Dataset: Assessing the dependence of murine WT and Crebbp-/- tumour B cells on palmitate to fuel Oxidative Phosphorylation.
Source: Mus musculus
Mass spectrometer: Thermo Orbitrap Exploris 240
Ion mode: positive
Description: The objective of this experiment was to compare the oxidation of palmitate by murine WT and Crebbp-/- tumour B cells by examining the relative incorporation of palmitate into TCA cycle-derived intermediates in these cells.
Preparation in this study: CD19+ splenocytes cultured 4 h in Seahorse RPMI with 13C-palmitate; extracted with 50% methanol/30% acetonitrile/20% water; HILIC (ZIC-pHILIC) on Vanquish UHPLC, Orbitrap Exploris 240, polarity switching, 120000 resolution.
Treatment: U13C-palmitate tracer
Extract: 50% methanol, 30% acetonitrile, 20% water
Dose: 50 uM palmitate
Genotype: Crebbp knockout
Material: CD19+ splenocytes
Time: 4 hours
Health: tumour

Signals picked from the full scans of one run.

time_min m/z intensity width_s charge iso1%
8.19 76.039 9.2e5 8 - -
8.19 148.056 2.2e5 7 - -
8.19 88.039 1.1e5 10 - -
8.19 336.148 9.8e4 12 - -
8.19 394.189 9.6e4 13 - -
8.19 439.211 9.6e4 18 - -
8.19 192.159 7.8e4 16 - -
8.19 505.222 7.2e4 8 - -
8.21 102.055 1.4e6 6 - -
8.21 213.095 1.1e6 21 - -
8.21 361.155 7.5e5 9 - -
8.21 134.063 4.9e5 8 - -
8.21 104.062 4.4e5 8 - -
8.21 213.092 3.1e5 35 - -
8.21 280.122 2.4e5 18 - -
8.21 88.058 1.3e5 6 - -
8.21 381.130 1.1e5 8 - -
8.21 297.120 7.7e4 5 - -
8.21 406.190 7.3e4 9 - -
8.21 486.134 6.2e4 4 - -
8.21 252.049 6.1e4 10 - -
8.21 485.130 5.9e4 8 - -
8.22 86.051 6.1e5 7 - -
8.22 103.058 3.6e5 7 - -
8.22 105.065 2.2e5 9 - -
8.22 363.162 2.2e5 10 - -
8.22 170.042 1.7e5 8 - -
8.22 530.271 1.2e5 7 - -
8.22 482.121 1.2e5 8 1 51
8.22 364.165 1.1e5 9 - -
8.22 404.162 1.1e5 19 - -
8.22 425.187 8.5e4 9 - -
8.22 172.049 8.0e4 7 - -
8.22 480.114 7.9e4 5 - -
8.22 171.077 7.2e4 7 - -
8.24 215.094 4.7e5 39 - -
8.24 85.048 3.7e5 8 - -
8.24 362.159 3.1e5 10 - -
8.24 216.063 1.5e5 6 - -
8.24 135.067 1.5e5 9 - -
8.24 150.071 1.3e5 5 - -
8.24 333.061 1.3e5 8 - -
8.24 212.077 1.2e5 16 - -
8.24 206.102 1.1e5 20 - -
8.24 295.114 9.7e4 6 - -
8.24 106.068 9.6e4 7 - -
8.24 335.067 9.0e4 9 - -
8.24 484.127 8.0e4 7 - -
8.24 587.751 7.4e4 22 - -
8.24 131.034 7.4e4 8 - -
8.24 227.034 7.0e4 16 - -
8.24 182.084 6.8e4 17 - -
8.24 532.278 6.6e4 6 - -
8.24 337.074 6.6e4 8 - -
8.24 323.102 6.5e4 16 - -
8.24 285.148 6.3e4 13 - -
8.24 346.070 6.0e4 6 - -
8.25 102.055 1.4e6 5 - -
8.25 212.090 8.6e5 6 - -
8.25 87.055 3.2e5 8 - -
8.25 192.024 2.5e5 10 - -
8.25 226.038 1.2e5 8 - -
8.25 403.112 1.1e5 9 - -
8.25 422.185 1.0e5 11 - -
8.25 340.081 1.0e5 12 - -
8.25 290.072 9.9e4 11 - -
8.25 72.081 8.3e4 7 - -
8.25 168.096 7.9e4 13 - -
8.25 309.129 7.2e4 4 - -
8.25 336.071 7.1e4 5 - -
8.25 198.112 6.3e4 26 - -
8.27 148.062 5.0e5 4 - -
8.27 212.105 2.8e5 15 - -
8.27 506.205 5.9e4 15 - -
8.27 172.097 5.9e4 26 - -
8.28 118.061 2.3e5 6 - -
8.28 137.107 7.6e4 28 - -
8.28 317.171 6.0e4 12 - -
8.30 513.139 2.6e5 5 - -
8.30 353.109 2.1e5 6 - -
8.30 355.115 1.6e5 5 - -
8.30 461.139 1.5e5 6 - -
8.30 446.169 1.4e5 4 - -
8.30 212.111 1.3e5 3 - -
8.30 325.610 1.2e5 5 - -
8.31 222.029 4.2e5 13 - -
8.31 615.262 1.1e5 21 - -
8.33 184.083 4.4e5 12 - -
8.33 403.132 3.0e5 9 - -
8.33 656.253 2.8e5 7 - -
8.33 311.599 2.8e5 4 - -
8.33 628.231 1.9e5 7 - -
8.33 243.149 1.3e5 21 - -
8.33 102.091 1.1e5 19 - -
8.33 579.278 1.1e5 18 - -
8.33 591.104 9.4e4 6 - -
8.33 308.197 8.0e4 22 - -
8.33 185.092 7.5e4 39 - -
8.34 417.143 9.2e5 17 - -
8.34 606.250 8.3e5 9 - -
8.34 531.137 6.6e5 11 1 19
8.34 297.588 5.6e5 10 2 22
8.34 377.151 3.9e5 10 - -
8.34 339.108 2.0e5 9 - -
8.34 449.088 1.9e5 7 - -
8.34 307.575 1.5e5 11 - -
8.34 477.646 1.3e5 5 - -
8.34 433.117 1.1e5 11 - -
8.34 475.135 9.3e4 14 - -
8.34 136.087 8.4e4 11 - -
8.34 405.173 7.2e4 33 - -
8.36 386.113 2.9e5 5 - -
8.36 378.124 2.9e5 7 - -
8.36 491.157 2.8e5 14 - -
8.36 600.210 2.6e5 7 - -
8.36 91.785 2.4e5 7 - -
8.36 438.379 8.4e4 15 - -
8.36 126.055 7.2e4 16 - -
8.38 185.071 1.5e6 8 - -
8.38 368.137 3.9e5 7 - -
8.38 638.195 2.6e5 6 1 30
8.38 572.188 2.5e5 5 - -
8.38 480.655 2.4e5 4 - -
8.38 592.162 2.2e5 5 - -
8.38 178.123 2.0e5 93 - -
8.38 294.580 1.8e5 9 - -
8.38 380.174 1.5e5 26 - -
8.39 125.000 4.4e5 7 - -
8.39 86.097 3.0e5 12 - -
8.39 425.045 2.7e5 10 - -
8.39 494.665 2.4e5 5 - -
8.39 226.993 2.2e5 12 - -
8.39 389.624 1.8e5 6 - -
8.39 418.147 1.5e5 7 - -
8.39 98.791 1.3e5 9 - -
8.39 455.128 1.1e5 17 - -
8.39 281.058 1.1e5 6 - -
8.39 575.207 1.0e5 7 - -
8.39 117.102 7.1e4 17 - -
8.41 184.066 1.4e6 9 - -
8.41 184.082 7.4e5 8 - -
8.41 184.063 6.4e5 6 - -
8.41 184.085 5.4e5 6 - -
8.41 98.985 2.3e5 7 - -
8.41 390.104 2.0e5 7 - -
8.41 270.148 1.8e5 6 - -
8.41 353.207 1.4e5 431 - -
8.42 136.051 1.5e6 3 - -
8.42 137.055 7.7e5 4 - -
8.42 184.039 7.0e5 7 - -
8.42 184.106 4.6e5 5 - -
8.42 607.253 2.5e5 9 - -
8.42 323.175 2.4e5 12 - -
8.42 308.591 1.9e5 9 - -
8.42 400.124 1.6e5 8 - -
8.42 665.120 1.4e5 8 - -
8.42 196.080 1.4e5 5 - -
8.42 331.202 9.8e4 11 - -
8.42 385.197 9.6e4 41 - -
8.42 297.160 9.5e4 43 - -
8.42 176.126 9.4e4 12 - -
8.42 120.102 8.5e4 11 - -
8.44 473.139 1.1e6 17 1 14
8.44 162.076 1.5e5 17 - -
8.44 587.249 1.1e5 26 - -
8.44 487.073 1.1e5 11 - -
8.44 505.084 1.0e5 6 - -
8.44 350.588 9.4e4 4 - -
8.44 327.572 9.4e4 11 - -
8.44 300.602 8.0e4 5 - -
8.44 538.163 6.5e4 13 - -
8.45 89.043 2.0e5 8 - -
8.45 74.024 1.6e5 7 - -
8.45 212.108 1.1e5 13 - -
8.45 341.100 1.1e5 7 - -
8.45 269.211 7.7e4 11 - -
8.45 366.211 7.3e4 13 - -
8.45 108.081 7.2e4 6 - -
8.47 138.058 4.4e5 7 - -
8.47 263.050 4.4e5 17 1 29
8.47 284.033 3.4e5 15 - -
8.47 339.093 3.3e5 6 1 30
8.47 90.046 2.1e5 7 - -
8.47 336.147 8.9e4 8 - -
8.47 362.078 6.7e4 9 - -
8.47 169.097 5.9e4 31 - -
8.48 161.107 6.9e5 226 - -
8.48 88.039 6.3e5 7 - -
8.48 116.034 2.6e5 9 - -
8.48 118.041 1.0e5 8 - -
8.48 426.048 7.8e4 17 - -
8.48 212.112 6.3e4 11 - -
8.48 117.038 6.0e4 6 - -
8.48 91.050 5.9e4 7 - -
8.50 325.610 1.6e5 7 - -
8.50 305.029 1.4e5 6 - -
8.50 345.133 1.0e5 6 - -
8.50 307.036 8.1e4 9 - -
8.50 306.033 8.0e4 5 - -
8.50 308.039 7.4e4 5 - -
